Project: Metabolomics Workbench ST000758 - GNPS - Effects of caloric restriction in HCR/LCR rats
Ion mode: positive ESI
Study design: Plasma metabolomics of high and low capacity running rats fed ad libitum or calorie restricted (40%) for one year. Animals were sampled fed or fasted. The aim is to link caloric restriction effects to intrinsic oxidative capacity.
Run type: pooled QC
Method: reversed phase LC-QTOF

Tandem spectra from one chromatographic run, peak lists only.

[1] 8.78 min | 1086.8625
293.2107=15.2 / 311.2205=17.4 / 369.3502=100.0 / 391.2849=3.1 / 679.5627=25.8
696.5897=49.3 / 1086.8619=34.8

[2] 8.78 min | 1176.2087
742.9647=3.1 / 802.9495=3.0 / 876.9491=6.2 / 891.0206=5.3 / 965.0251=27.4
1053.0945=58.6 / 1069.1234=62.9 / 1141.1962=3.0 / 1159.1780=11.7 / 1176.2056=100.0

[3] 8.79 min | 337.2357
161.0888=27.9 / 279.0984=61.2 / 283.2031=37.0 / 284.2050=61.8 / 301.2137=100.0
302.2208=51.0 / 319.2168=26.2 / 319.2521=65.5 / 319.2735=39.3 / 320.2300=39.3

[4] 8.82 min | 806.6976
88.1135=1.8 / 102.1290=16.2 / 184.0712=2.0 / 369.3527=1.9 / 505.3892=4.2
507.4042=6.2 / 533.4233=2.3 / 605.5486=2.1 / 789.6478=4.8 / 806.6944=100.0

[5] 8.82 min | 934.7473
573.4886=11.2 / 597.4904=3.3 / 599.5029=7.7 / 605.5381=2.5 / 616.5015=5.3
617.5041=6.7 / 619.4726=2.7 / 775.6406=4.8 / 899.7196=30.7 / 934.7396=100.0

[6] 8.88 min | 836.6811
261.2212=12.1 / 369.3505=44.1 / 523.4688=19.5 / 545.4556=25.1 / 547.4746=7.1
573.4823=25.4 / 577.5090=6.7 / 783.6700=8.0 / 801.6996=100.0 / 836.6839=53.4

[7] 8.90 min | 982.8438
88.1137=29.9 / 601.5196=28.3 / 603.5330=38.6 / 605.5485=77.2 / 637.4799=17.1
663.4965=19.3 / 665.5099=44.1 / 929.7585=87.8 / 947.7662=100.0 / 965.7318=40.1

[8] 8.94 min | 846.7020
184.0725=11.2 / 369.3498=2.9 / 535.4651=3.9 / 547.4279=2.8 / 549.4650=2.8
573.4634=2.5 / 587.4565=3.3 / 759.5789=2.6 / 829.6951=17.1 / 846.6928=100.0

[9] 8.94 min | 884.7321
277.2153=9.4 / 549.4848=15.3 / 573.4844=29.9 / 587.4642=25.9 / 589.4791=5.1
611.4632=7.9 / 613.4768=38.7 / 849.6931=30.8 / 867.7020=95.2 / 884.7247=100.0

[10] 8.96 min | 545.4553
191.1082=4.3 / 205.1568=2.2 / 219.0997=13.0 / 229.1597=1.6 / 233.1532=2.2
247.1715=4.6 / 257.1493=1.7 / 275.1657=14.6 / 293.1779=6.8 / 545.4553=100.0

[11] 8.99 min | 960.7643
309.2217=1.9 / 337.2737=2.1 / 599.5020=21.3 / 621.4862=4.8 / 623.5018=11.0
625.5187=6.6 / 645.4824=4.0 / 925.7253=50.1 / 943.7308=5.2 / 960.7528=100.0

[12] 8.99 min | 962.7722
599.4999=8.4 / 600.5074=2.7 / 601.5114=10.3 / 623.4990=2.4 / 625.5121=4.2
645.4856=2.9 / 647.5005=4.9 / 927.7370=65.7 / 944.7666=2.1 / 962.7634=100.0

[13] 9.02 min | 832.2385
221.0853=13.5 / 281.0522=21.4 / 299.0628=6.3 / 341.0190=8.9 / 355.0707=59.7
415.0374=10.5 / 429.0891=15.7 / 503.1077=15.5 / 577.1259=8.0 / 832.2367=100.0

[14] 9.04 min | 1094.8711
301.2158=8.1 / 367.3363=5.7 / 369.3515=100.0 / 391.2857=6.3 / 669.5583=43.5
704.5938=49.8 / 1094.8654=40.2

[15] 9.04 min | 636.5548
161.0949=18.8 / 203.1075=28.3 / 275.1603=6.8 / 276.1758=11.1 / 473.3976=40.5
529.4579=100.0 / 545.4572=31.8 / 546.4599=10.9 / 619.6365=11.0 / 636.5521=14.0

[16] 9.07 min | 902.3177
88.1130=27.5 / 575.5020=83.2 / 576.5059=17.0 / 603.4608=16.6 / 605.4758=28.8
629.4765=47.7 / 771.6102=16.2 / 867.7095=56.2 / 885.7178=24.5 / 902.3181=100.0

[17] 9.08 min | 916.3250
597.4843=6.8 / 598.4910=15.9 / 599.4968=12.3 / 600.5035=10.5 / 601.5136=7.3
602.5193=8.7 / 880.7427=100.0 / 881.7482=98.2

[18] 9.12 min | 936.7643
309.2209=5.2 / 575.5012=100.0 / 599.4998=6.3 / 601.5156=6.3 / 621.4827=7.8
645.4837=8.0 / 901.7238=72.2 / 919.7286=10.3 / 936.7550=81.3

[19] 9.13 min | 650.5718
161.0955=18.2 / 203.1074=21.4 / 264.2682=13.3 / 369.3522=19.9 / 473.3954=48.0
529.4580=100.0 / 545.4536=22.0 / 546.4699=15.6 / 632.6332=22.6 / 633.5590=8.6

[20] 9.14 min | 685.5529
161.1354=1.4 / 299.1962=2.0 / 317.2111=12.0 / 369.3505=27.1 / 370.3563=1.2
439.3828=1.4 / 440.3806=1.9 / 468.4109=3.3 / 650.5892=1.3 / 685.5502=100.0

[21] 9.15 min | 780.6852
88.1136=4.5 / 102.1290=13.1 / 369.3501=6.5 / 597.4839=3.9 / 703.5667=1.8
733.5881=2.3 / 745.6265=9.6 / 762.6642=4.1 / 763.6321=3.6 / 780.6832=100.0

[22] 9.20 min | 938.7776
575.5002=16.8 / 576.5042=6.0 / 577.5096=9.0 / 601.5163=28.3 / 603.5338=7.4
621.4837=5.3 / 623.5001=8.8 / 647.4986=11.5 / 903.7391=100.0 / 938.7746=57.2

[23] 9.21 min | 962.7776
309.2209=3.6 / 339.2892=3.0 / 601.5181=49.0 / 623.5003=3.8 / 625.5171=10.4
645.4893=6.2 / 647.5005=4.6 / 927.7414=72.0 / 945.7480=8.3 / 962.7742=100.0

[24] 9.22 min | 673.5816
147.1166=3.1 / 161.1322=3.0 / 303.2300=4.6 / 304.2345=6.5 / 305.2373=2.5
368.3387=4.6 / 369.3510=36.2 / 370.3551=79.5 / 371.3582=49.5 / 673.5803=100.0

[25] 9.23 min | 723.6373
59.0629=11.9 / 243.2096=2.7 / 259.2409=2.8 / 287.2744=3.7 / 367.3329=2.4
369.3525=19.6 / 370.3551=10.8 / 449.3635=2.6 / 578.5206=7.0 / 723.6327=100.0

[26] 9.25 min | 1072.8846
149.0237=4.6 / 279.1597=3.5 / 279.2327=4.5 / 367.3345=57.7 / 369.3510=100.0
391.2832=40.1 / 647.5712=46.7 / 664.6006=4.8 / 682.6099=33.4 / 1072.8832=73.0

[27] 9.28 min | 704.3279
161.1324=3.7 / 301.2147=4.2 / 319.2267=30.2 / 369.3505=100.0 / 370.3559=5.7
383.3260=8.5 / 687.5670=50.3

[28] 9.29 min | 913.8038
576.5023=11.2 / 578.5204=15.6 / 601.5163=11.9 / 602.5204=25.5 / 613.4802=16.7
614.4843=31.7 / 615.4969=12.9 / 616.5005=27.8 / 878.7281=58.0 / 896.7382=100.0

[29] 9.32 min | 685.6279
303.2336=8.7 / 317.2111=10.2 / 367.3357=8.5 / 368.3402=22.3 / 369.3490=71.9
370.3536=98.6 / 371.3585=100.0 / 372.3619=41.0 / 383.3673=98.5 / 650.5849=56.5

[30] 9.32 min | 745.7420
59.0635=7.2 / 88.1133=83.9 / 383.3662=10.6 / 384.3702=14.4 / 687.5763=3.5
710.5933=4.2 / 745.7407=100.0

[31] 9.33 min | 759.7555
102.1288=98.2 / 184.0733=100.0 / 185.0778=13.7 / 338.2413=5.2 / 369.3480=6.9
370.3559=4.3 / 696.6024=4.1 / 699.5393=3.5 / 757.1307=4.1 / 759.7558=77.2

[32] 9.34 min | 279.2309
98.9765=100.0 / 116.9878=5.3 / 149.0237=34.3 / 158.9970=44.2 / 159.0344=31.2
177.0068=10.8 / 177.0424=9.5 / 201.0463=30.8 / 219.0541=18.0 / 279.2318=19.4

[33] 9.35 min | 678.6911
264.2683=21.7 / 282.2798=3.6 / 361.3556=5.9 / 362.3558=5.3 / 369.3499=6.1
383.3658=6.9 / 641.6278=5.2 / 642.6461=13.0 / 643.6364=100.0 / 660.6641=75.0

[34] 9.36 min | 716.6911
59.0625=16.0 / 319.2304=10.9 / 370.3529=12.6 / 381.3524=13.4 / 383.3645=18.0
397.3835=15.4 / 601.5233=10.4 / 699.5796=30.6 / 699.6190=11.2 / 716.6923=100.0

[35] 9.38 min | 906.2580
221.0846=11.0 / 281.0514=12.1 / 295.1031=5.2 / 341.0182=13.5 / 355.0700=38.3
415.0357=5.0 / 429.0881=52.5 / 503.1068=7.2 / 889.2282=5.8 / 906.2543=100.0

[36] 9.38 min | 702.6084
147.1157=3.7 / 161.1308=3.3 / 303.2306=4.7 / 369.3510=9.3 / 370.3569=3.1
381.3546=4.2 / 383.3658=100.0 / 685.5923=26.0

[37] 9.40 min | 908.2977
221.0847=28.8 / 281.0506=26.7 / 341.0174=28.2 / 355.0700=82.5 / 356.0704=42.6
357.0681=51.4 / 429.0877=100.0 / 430.0887=65.0 / 431.0861=95.7 / 891.2294=19.9

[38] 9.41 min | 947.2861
59.0635=5.6 / 944.2138=0.7 / 947.2798=100.0

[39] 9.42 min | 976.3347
88.1131=28.2 / 184.0756=1.4 / 604.5247=1.0 / 663.5690=1.4 / 959.7676=1.0
976.3321=100.0

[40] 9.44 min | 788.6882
102.1287=25.1 / 184.0748=2.7 / 489.3916=1.5 / 491.4081=4.0 / 515.4089=1.5
575.4985=1.5 / 599.5048=2.6 / 601.5145=1.3 / 771.6440=1.1 / 788.6875=100.0

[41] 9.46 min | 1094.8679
319.2260=40.1 / 369.3504=63.6 / 687.5661=100.0 / 704.5947=17.2 / 1094.8672=37.6

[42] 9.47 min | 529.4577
203.1064=4.8 / 217.1590=2.6 / 219.1723=18.5 / 235.1702=14.3 / 259.1672=5.7
277.1817=2.9 / 473.3900=4.7 / 487.4351=2.9 / 487.4575=7.3 / 529.4623=100.0

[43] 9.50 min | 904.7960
261.2192=5.3 / 573.4831=3.3 / 587.4973=10.6 / 591.5342=18.5 / 599.5035=15.8
613.5216=3.5 / 851.7453=5.0 / 869.7509=100.0

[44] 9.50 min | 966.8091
577.5119=6.4 / 603.5299=18.1 / 604.5347=6.9 / 605.5389=6.7 / 629.5420=11.1
647.5010=6.1 / 649.5140=12.2 / 931.7675=100.0 / 949.7618=4.2 / 966.8018=90.1

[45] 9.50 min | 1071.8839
277.2156=8.8 / 295.2259=45.7 / 296.2293=18.3 / 369.3496=57.5 / 370.3528=36.5
663.5679=58.0 / 664.5707=100.0 / 680.5865=6.2 / 681.5977=12.3 / 1071.8693=46.8

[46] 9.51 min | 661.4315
241.1862=18.5 / 279.2335=25.6 / 279.2470=12.8 / 293.2089=33.5 / 369.3422=16.3
369.3557=16.3 / 371.2902=26.2 / 381.3529=23.2 / 383.3667=100.0 / 643.6841=17.2

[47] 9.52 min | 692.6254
295.2318=4.0 / 369.3546=6.0 / 370.3497=4.2 / 395.3665=10.2 / 397.3828=100.0
412.3686=8.9 / 674.6803=11.4 / 675.5687=4.5 / 675.6069=23.4 / 675.6933=5.5

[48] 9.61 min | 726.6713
88.1130=67.6 / 369.3507=25.1 / 397.3771=22.0 / 398.3896=27.6 / 453.3963=69.4
467.4135=40.4 / 481.4233=48.2 / 509.4550=44.9 / 551.5057=23.2 / 691.6500=100.0

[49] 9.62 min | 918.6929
261.2212=7.2 / 599.5007=20.8 / 601.5167=15.2 / 605.5483=18.9 / 627.5329=3.7
865.7608=7.1 / 883.7715=100.0 / 901.7693=3.7 / 918.6901=4.3

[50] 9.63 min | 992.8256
369.3470=4.0 / 629.5569=2.9 / 631.5621=17.3 / 647.5030=1.7 / 655.5606=4.7
657.5868=1.9 / 675.5270=2.2 / 957.7884=38.1 / 975.8046=2.3 / 992.8114=100.0

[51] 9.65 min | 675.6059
279.2229=6.8 / 360.3449=3.7 / 369.3449=3.2 / 395.3739=3.4 / 397.3814=9.3
640.6266=76.5 / 657.6413=6.9 / 658.6233=5.5 / 673.4520=3.2 / 675.5996=100.0

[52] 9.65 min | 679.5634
199.0743=15.7 / 241.0845=30.3 / 255.1364=11.3 / 297.1473=37.6 / 353.2087=37.8
383.3651=6.5 / 511.3715=13.9 / 567.4387=38.4 / 623.5016=100.0 / 679.5695=29.5

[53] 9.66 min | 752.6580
88.1130=19.6 / 199.0744=5.3 / 241.0861=19.5 / 255.1374=6.3 / 297.1492=26.3
353.2108=28.0 / 511.3760=16.9 / 567.4365=39.9 / 623.5002=100.0 / 679.5633=38.9

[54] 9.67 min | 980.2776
221.0846=8.0 / 281.0514=15.8 / 299.0613=5.0 / 341.0171=8.6 / 355.0696=21.4
415.0350=5.9 / 429.0878=30.0 / 503.1060=26.7 / 963.2487=5.9 / 980.2711=100.0

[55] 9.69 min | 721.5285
59.0640=19.8 / 317.2077=15.9 / 369.3528=7.8 / 370.3560=15.3 / 580.5381=10.0
685.5522=100.0 / 704.5747=6.1 / 704.6037=8.4 / 704.7195=7.0 / 721.5362=96.3

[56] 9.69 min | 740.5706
161.1329=3.1 / 369.3505=100.0 / 694.5596=15.2 / 723.5402=3.8 / 740.5649=52.5

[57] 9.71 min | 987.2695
88.1134=6.7 / 283.0484=1.2 / 284.0521=1.6 / 430.0858=1.7 / 433.0840=3.2
506.1116=1.3 / 629.4760=1.6 / 659.5861=1.3 / 969.8290=1.6 / 987.2565=100.0

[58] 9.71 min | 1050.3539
88.1138=27.1 / 184.0740=6.0 / 369.3609=0.9 / 1050.3491=100.0

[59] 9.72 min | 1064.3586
102.1283=48.5 / 184.0699=31.6 / 369.3440=58.0 / 383.3206=13.5 / 429.3606=10.7
621.4878=17.2 / 903.7185=10.4 / 962.9233=10.7 / 1029.8519=16.6 / 1064.3463=100.0

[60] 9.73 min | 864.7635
369.3542=2.5 / 551.5014=34.0 / 573.4851=4.7 / 575.5016=2.9 / 577.5215=5.9
591.4943=51.6 / 811.6996=2.3 / 829.7255=7.2 / 847.7325=12.8 / 864.7564=100.0
